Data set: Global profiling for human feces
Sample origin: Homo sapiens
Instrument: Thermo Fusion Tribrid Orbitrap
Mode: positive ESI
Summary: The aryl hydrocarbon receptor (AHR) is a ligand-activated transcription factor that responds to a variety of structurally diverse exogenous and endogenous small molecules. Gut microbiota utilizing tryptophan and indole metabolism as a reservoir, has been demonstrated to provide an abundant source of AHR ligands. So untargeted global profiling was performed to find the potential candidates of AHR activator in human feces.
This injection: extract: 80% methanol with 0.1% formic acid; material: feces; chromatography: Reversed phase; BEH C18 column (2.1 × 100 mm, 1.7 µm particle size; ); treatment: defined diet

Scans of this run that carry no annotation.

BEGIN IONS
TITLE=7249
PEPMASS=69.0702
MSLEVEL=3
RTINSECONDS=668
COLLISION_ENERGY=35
60.016 100
END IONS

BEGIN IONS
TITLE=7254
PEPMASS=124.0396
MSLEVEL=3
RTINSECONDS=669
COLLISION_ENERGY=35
124.039 100
80.050 45
78.034 28
96.045 13
55.810 6
END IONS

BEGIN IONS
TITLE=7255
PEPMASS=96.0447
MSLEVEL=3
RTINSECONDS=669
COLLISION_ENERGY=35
96.044 100
78.034 21
68.050 9
68.572 6
74.831 5
54.328 5
END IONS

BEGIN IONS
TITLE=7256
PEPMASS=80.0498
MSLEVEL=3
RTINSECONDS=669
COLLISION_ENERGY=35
80.050 100
53.039 17
73.930 3
END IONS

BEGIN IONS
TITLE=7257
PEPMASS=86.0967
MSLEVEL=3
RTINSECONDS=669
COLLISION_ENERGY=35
83.676 100
51.356 93
50.584 89
56.587 87
67.727 86
51.723 85
60.369 85
80.055 83
73.960 80
65.600 79
57.790 77
56.229 76
71.422 75
82.093 72
66.251 71
69.368 70
66.708 69
END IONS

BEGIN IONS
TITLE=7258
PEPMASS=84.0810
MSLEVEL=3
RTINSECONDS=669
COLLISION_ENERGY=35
65.309 100
67.006 96
58.018 93
76.827 92
61.814 90
53.807 90
71.197 89
56.542 88
51.389 86
67.311 85
75.130 84
65.494 83
70.652 83
79.595 82
76.976 80
56.941 80
73.698 80
63.346 80
69.995 79
65.692 79
67.026 74
59.918 73
END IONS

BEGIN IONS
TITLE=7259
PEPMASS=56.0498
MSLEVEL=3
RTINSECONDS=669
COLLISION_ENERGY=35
52.969 100
54.106 92
50.775 83
53.806 79
52.790 74
51.178 68
END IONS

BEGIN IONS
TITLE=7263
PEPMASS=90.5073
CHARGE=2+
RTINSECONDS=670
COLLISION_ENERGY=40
72.081 100
56.965 90
57.935 75
115.964 65
116.972 54
85.521 53
178.289 32
97.010 28
178.274 22
60.045 22
68.910 18
57.594 18
50.159 17
END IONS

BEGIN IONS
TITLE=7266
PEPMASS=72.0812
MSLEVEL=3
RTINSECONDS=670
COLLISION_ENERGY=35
51.509 100
65.040 99
50.832 91
64.233 88
58.071 77
64.123 77
52.340 76
58.078 76
63.289 76
67.697 75
68.561 75
65.257 75
67.646 75
63.570 74
64.114 72
65.628 69
62.383 69
66.952 67
END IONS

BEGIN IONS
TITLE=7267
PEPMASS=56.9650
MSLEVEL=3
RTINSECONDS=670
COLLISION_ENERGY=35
51.996 100
50.819 92
52.988 86
50.573 77
51.345 73
END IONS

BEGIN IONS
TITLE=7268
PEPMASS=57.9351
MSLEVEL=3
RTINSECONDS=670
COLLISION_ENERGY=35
52.724 100
50.557 99
55.633 90
51.446 90
53.566 82
54.012 82
END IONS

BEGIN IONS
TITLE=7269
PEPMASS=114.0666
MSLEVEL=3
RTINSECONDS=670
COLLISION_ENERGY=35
85.125 100
94.296 80
72.755 73
END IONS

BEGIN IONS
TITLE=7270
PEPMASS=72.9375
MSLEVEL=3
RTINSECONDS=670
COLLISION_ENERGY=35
72.938 100
55.192 55
END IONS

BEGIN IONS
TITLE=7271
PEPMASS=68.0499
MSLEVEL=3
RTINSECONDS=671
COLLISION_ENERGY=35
53.803 100
54.441 86
54.878 85
55.862 84
62.441 78
51.256 72
63.824 70
66.031 69
55.757 69
51.723 67
64.257 61
END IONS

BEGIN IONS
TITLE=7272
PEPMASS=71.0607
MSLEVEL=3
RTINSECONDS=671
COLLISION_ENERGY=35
71.061 100
56.037 47
55.029 44
67.001 30
END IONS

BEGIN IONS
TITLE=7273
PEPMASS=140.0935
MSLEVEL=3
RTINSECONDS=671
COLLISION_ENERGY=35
71.060 100
140.094 82
END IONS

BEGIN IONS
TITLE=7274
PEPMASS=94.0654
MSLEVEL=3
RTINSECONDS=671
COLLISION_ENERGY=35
79.439 100
58.141 99
81.191 95
END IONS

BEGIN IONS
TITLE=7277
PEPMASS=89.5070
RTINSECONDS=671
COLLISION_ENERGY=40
72.937 100
55.935 27
72.081 10
72.045 10
END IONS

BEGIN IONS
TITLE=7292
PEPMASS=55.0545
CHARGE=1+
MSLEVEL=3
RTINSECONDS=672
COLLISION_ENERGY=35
50.074 100
50.152 93
53.264 80
END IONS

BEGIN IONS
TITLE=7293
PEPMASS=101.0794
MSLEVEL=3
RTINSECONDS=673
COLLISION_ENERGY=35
67.870 100
63.156 91
77.976 91
64.484 86
74.189 86
94.848 84
97.406 84
61.411 84
69.648 82
78.725 82
54.593 81
90.218 80
56.610 78
82.352 78
72.051 78
96.266 78
53.809 78
60.898 75
86.937 72
END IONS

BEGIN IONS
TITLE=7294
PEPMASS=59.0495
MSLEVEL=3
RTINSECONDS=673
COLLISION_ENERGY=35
50.356 100
56.382 69
51.589 63
53.837 63
54.664 61
END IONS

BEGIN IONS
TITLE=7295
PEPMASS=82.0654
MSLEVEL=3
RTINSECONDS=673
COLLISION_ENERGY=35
55.055 100
52.935 64
71.240 61
74.638 57
79.075 56
50.143 54
79.004 51
69.195 50
82.066 50
56.346 49
55.645 48
END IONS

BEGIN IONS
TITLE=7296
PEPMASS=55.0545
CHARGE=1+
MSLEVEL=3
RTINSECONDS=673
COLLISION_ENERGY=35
51.651 100
END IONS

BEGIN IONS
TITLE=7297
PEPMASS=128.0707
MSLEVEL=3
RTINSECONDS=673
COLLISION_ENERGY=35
103.762 100
60.096 80
85.496 76
END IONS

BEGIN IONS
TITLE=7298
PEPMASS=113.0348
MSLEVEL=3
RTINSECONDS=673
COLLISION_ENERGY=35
59.623 100
66.099 84
67.122 84
62.681 83
91.817 83
106.467 82
96.293 82
50.412 78
83.130 76
67.837 76
80.117 76
54.667 76
93.521 76
88.405 74
50.903 72
55.809 71
69.886 71
55.151 70
61.193 69
53.080 68
60.053 67
END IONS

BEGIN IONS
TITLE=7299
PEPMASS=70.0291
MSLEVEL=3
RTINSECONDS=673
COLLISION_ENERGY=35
52.843 100
55.350 92
END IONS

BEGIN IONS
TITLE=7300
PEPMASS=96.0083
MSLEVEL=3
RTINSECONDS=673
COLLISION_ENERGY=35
96.009 100
70.787 90
59.912 74
82.503 70
68.012 69
END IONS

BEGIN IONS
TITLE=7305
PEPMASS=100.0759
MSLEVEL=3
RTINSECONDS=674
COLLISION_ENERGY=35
100.076 100
56.050 43
82.092 10
END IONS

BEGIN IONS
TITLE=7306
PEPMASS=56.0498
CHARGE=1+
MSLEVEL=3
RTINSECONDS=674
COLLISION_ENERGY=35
56.050 100
END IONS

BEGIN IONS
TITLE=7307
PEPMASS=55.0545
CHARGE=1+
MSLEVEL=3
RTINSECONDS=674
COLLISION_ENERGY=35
53.118 100
END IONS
